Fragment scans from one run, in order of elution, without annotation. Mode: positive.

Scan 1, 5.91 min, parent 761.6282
ms2 = [(184.073, 0.35), (703.572, 1.00)]

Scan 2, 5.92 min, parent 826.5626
ms2 = [(184.073, 0.06), (341.305, 0.03), (627.532, 0.22), (643.469, 0.03), (651.531, 0.11), (671.498, 0.03), (766.536, 0.03), (767.459, 0.02), (808.574, 0.10), (826.565, 1.00)]

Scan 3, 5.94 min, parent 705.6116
ms2 = [(125.000, 0.03), (184.074, 1.00), (185.077, 0.38), (186.078, 0.17), (687.568, 0.07)]

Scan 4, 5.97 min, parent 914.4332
ms2 = [(184.074, 0.08), (637.556, 0.07), (651.537, 0.05), (695.507, 0.04), (697.521, 0.04), (729.576, 0.21), (856.583, 1.00), (869.373, 0.67), (897.586, 0.07), (914.432, 0.57)]

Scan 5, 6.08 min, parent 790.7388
ms2 = [(184.074, 0.19), (369.352, 0.16), (404.389, 0.05), (605.548, 0.09), (649.518, 1.00), (732.553, 0.74)]

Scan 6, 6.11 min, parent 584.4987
ms2 = [(123.118, 0.10), (380.351, 0.18), (446.401, 0.33), (502.460, 0.09), (549.461, 1.00), (584.500, 0.19)]

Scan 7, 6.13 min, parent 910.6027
ms2 = [(184.075, 0.03), (185.076, 0.01), (186.077, 0.01), (645.490, 0.02), (724.536, 0.01), (725.544, 0.33), (769.485, 0.02), (809.572, 0.02), (828.550, 0.11), (910.594, 1.00)]

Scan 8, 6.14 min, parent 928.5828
ms2 = [(625.521, 0.01), (699.521, 0.01), (732.530, 0.02), (745.508, 0.14), (806.577, 0.01), (830.568, 0.01), (869.469, 0.02), (869.510, 0.17), (911.547, 0.01), (928.581, 1.00)]

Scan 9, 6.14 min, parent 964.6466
ms2 = [(184.072, 0.06), (724.526, 0.04), (724.557, 0.04), (779.595, 0.18), (806.559, 0.19), (865.557, 0.07), (904.523, 0.07), (904.567, 0.04), (906.597, 1.00), (964.645, 0.46)]

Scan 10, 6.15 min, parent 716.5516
ms2 = [(184.073, 0.16), (575.503, 0.62), (601.517, 0.03), (716.548, 1.00)]

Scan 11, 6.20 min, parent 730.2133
ms2 = [(184.073, 1.00), (185.076, 0.10)]

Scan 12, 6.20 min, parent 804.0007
ms2 = [(184.072, 0.34), (313.275, 0.09), (368.224, 0.08), (579.533, 0.11), (623.498, 0.89), (662.524, 0.11), (782.562, 0.53), (783.564, 1.00), (784.563, 0.26), (784.596, 0.17)]

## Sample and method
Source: Mus musculus
Sample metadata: material: retina; health: control; enos background: +/+; genotype: db/m
Data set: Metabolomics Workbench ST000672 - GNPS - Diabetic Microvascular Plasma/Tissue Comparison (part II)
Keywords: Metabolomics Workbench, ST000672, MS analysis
